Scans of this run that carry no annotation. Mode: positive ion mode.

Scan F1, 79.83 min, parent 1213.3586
# m/z	height
1196.0928	100
1186.5665	71
1168.2786	54
1167.4811	59
1161.2581	32
1129.3669	31
1111.2565	35
1093.7194	42
1067.2585	33
1009.3145	54
985.4122	43
955.0742	43
928.8270	33
783.4178	31

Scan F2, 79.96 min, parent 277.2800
# m/z	height
260.1897	4
259.2337	11
235.2139	3
221.0803	3
219.1357	2
217.1039	5
146.1566	100
132.0916	33

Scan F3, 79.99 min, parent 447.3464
# m/z	height
429.4650	3
307.3123	31
289.1370	100
149.0890	7
141.8771	2
141.1118	74
85.0979	25

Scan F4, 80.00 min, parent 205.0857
# m/z	height
198.0154	2
188.1240	22
187.1096	25
175.1546	5
173.2198	4
163.9730	23
163.0753	6
149.0842	100
148.0300	2
144.9030	2
134.8309	12
109.0419	6
95.0972	2
81.0235	7

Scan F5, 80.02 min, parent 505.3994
# m/z	height
496.8826	25
488.3858	40
487.4463	100
470.3586	10
469.4151	11
461.4778	18
447.2903	25
446.3889	14
445.4694	60
444.6798	14
417.8729	11
417.2037	22
401.1460	12
283.1254	17

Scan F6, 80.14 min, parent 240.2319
# m/z	height
223.2288	5
222.1616	15
198.2119	4
181.9329	4
181.1322	100
180.1244	10
164.1234	4
141.0641	7
114.1377	3
100.1198	48

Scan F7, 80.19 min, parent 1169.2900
# m/z	height
1152.7981	14
1152.1943	77
1151.3735	100
1148.0717	15
1109.4423	52
1067.4254	13
987.8143	19
959.2823	16
939.9735	12
934.1451	12
883.1030	19
652.0997	12
564.5251	19
415.3847	13

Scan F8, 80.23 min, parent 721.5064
# m/z	height
705.7579	37
704.7037	65
703.8225	100
703.0604	65
685.6737	34
676.8132	18
675.6912	18
663.5619	33
662.4761	26
661.4028	64
636.6479	32
595.5665	38
533.4274	21
184.1943	21

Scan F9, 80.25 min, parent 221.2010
# m/z	height
204.0010	18
203.0838	100
186.1155	5
179.1589	11
177.2081	10
175.2186	11
165.0223	20
163.1176	14
162.0300	5
161.0913	36
151.1216	9
149.1553	6
148.1280	5
135.1333	6

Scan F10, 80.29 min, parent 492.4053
# m/z	height
484.3329	7
483.1478	10
475.4274	29
474.3774	88
457.3914	8
456.3587	18
449.1609	8
448.3233	8
447.4204	100
434.3642	18
433.2875	15
432.1026	45
408.1011	7
407.0905	10

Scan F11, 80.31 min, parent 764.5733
# m/z	height
747.7645	59
746.8746	100
746.1517	61
729.6670	15
721.4235	10
707.4225	11
705.4446	14
704.4601	44
679.4655	22
623.6456	11
576.3866	11
550.4142	11
521.7301	13
481.3023	11

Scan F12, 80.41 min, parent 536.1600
# m/z	height
503.1070	8
476.8694	45
417.8564	23
415.0359	54
359.0275	16
344.9761	14
341.0174	8
320.9187	9
299.0612	100
281.0507	55
223.0632	11
221.0840	10
167.0550	14
149.0446	43

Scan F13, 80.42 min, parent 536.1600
# m/z	height
519.7164	4
519.1077	100
517.6042	3
503.1280	43
476.9339	3
475.9841	3
281.0215	25

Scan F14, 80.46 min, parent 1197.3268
# m/z	height
1180.1533	91
1179.1920	100
1136.9606	34
1123.3226	26
1069.8975	28
1049.6970	26
966.8550	18
958.0917	20
944.6504	20
890.8892	50
837.9554	20
810.7164	20
594.8297	17
396.2177	36

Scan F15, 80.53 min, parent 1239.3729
# m/z	height
1223.2346	21
1222.2424	84
1221.5212	50
1196.5604	37
1194.3428	30
1180.3417	26
1179.2717	100
1177.6125	37
1176.9187	24
1169.7417	30
1164.3970	30
1135.2511	35
1130.5544	21
1120.4332	27

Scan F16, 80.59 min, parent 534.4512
# m/z	height
517.4938	73
516.5346	100
499.5898	11
492.3550	12
476.0468	25
475.0760	41
474.1896	46
472.4716	14
460.1439	10
449.1406	14
434.1424	11
432.3837	10
415.9267	44
385.3762	11

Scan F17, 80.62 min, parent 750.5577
# m/z	height
733.6202	37
732.7727	100
732.0441	30
715.6635	22
714.7290	16
707.5857	82
692.5175	9
690.7622	39
689.7958	9
674.5870	15
665.3804	25
663.5153	20
662.2384	11
626.7496	11

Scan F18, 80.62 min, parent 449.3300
# m/z	height
433.1370	13
432.4162	23
431.3427	100
405.4413	20
389.2646	43
309.2674	23
291.2168	45
290.2014	43
289.3209	23
143.1346	14
142.1375	46
141.1572	39
99.1223	19
85.1218	18

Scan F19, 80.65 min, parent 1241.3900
# m/z	height
1224.4064	20
1223.3701	100
1205.4275	16
1198.0939	12
1181.2397	12
1156.9282	20
1142.0635	16
1066.1447	15
1039.9465	15
956.7705	16
841.0297	19
799.7629	14
768.7671	13
638.7832	14

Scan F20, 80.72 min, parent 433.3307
# m/z	height
210.9497	18
208.9527	14
149.0231	8
109.1011	2
98.9841	100

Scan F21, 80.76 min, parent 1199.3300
# m/z	height
1181.2758	100
1167.2947	31
1155.1478	27
1108.1595	36
1065.1621	31
1030.4094	31
1023.9314	28
921.8702	63
914.0439	54
903.2375	28
887.0629	30
885.3987	30
774.6149	40
351.2221	26

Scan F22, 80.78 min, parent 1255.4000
# m/z	height
1238.5083	54
1237.7092	100
1213.1024	23
1207.4635	22
1206.5896	37
1195.3517	40
1147.2659	23
1115.1660	38
1049.0292	33
1040.8323	22
1029.1481	28
965.3188	29
876.8308	42
619.6969	32

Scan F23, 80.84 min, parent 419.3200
# m/z	height
419.3176	6
378.8491	5
360.8383	100
359.8413	3
335.8311	3
149.0230	22
117.0696	14

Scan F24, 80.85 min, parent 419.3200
# m/z	height
410.7784	5
402.3370	18
401.3502	41
377.2716	5
361.1019	10
360.1913	6
359.1302	24
297.2674	10
293.1910	23
275.1419	100
261.1907	9
221.1337	9
149.0141	22
127.0841	42

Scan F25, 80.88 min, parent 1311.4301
# m/z	height
1311.4122	82
1294.5527	100
1293.5089	24
1275.6443	13
1254.3538	6
1251.4926	11
1250.5153	6
1226.5830	11
1206.0358	6
1195.8353	10
1179.5020	16
1150.1553	6
1090.1047	7
812.1184	6

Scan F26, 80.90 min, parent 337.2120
# m/z	height
320.2901	20
319.2254	100
301.3204	10
295.2607	12
293.2149	8
279.2754	12
277.1392	36
273.1143	7
263.2367	8
259.1759	9
253.0163	9
249.2494	8
235.1210	9
179.0728	8

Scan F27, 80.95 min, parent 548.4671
# m/z	height
432.8976	63
338.3006	47
327.7566	52
294.7628	44
203.1994	51
187.0169	52
166.1096	51
154.1091	46
123.9214	47
120.9946	100
109.1009	70

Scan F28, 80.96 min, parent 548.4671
# m/z	height
539.9822	10
531.4498	70
530.4691	100
512.6526	12
505.3530	8
504.1384	9
490.3722	19
489.2728	18
488.2341	23
475.3563	44
473.8253	11
435.9190	9
431.9178	8
305.1985	10

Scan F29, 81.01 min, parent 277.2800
# m/z	height
260.2455	3
259.1731	14
235.2128	4
221.2482	3
219.0525	3
217.1557	6
203.1693	3
146.1250	100
132.1117	45

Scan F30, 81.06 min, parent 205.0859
# m/z	height
187.1222	36
164.0358	8
159.0577	4
149.0397	100
146.8272	13
145.0611	30
143.9719	2
135.1169	17
127.0278	8
115.0893	4

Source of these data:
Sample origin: Homo sapiens
Mass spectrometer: LTQ Orbitrap Velos
Method: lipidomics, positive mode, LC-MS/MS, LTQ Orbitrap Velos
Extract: MPLEx chloroform/methanol, lipid phase
Material: primary human airway epithelial cells
Treatment: mock infection
Time: 48 h
Study: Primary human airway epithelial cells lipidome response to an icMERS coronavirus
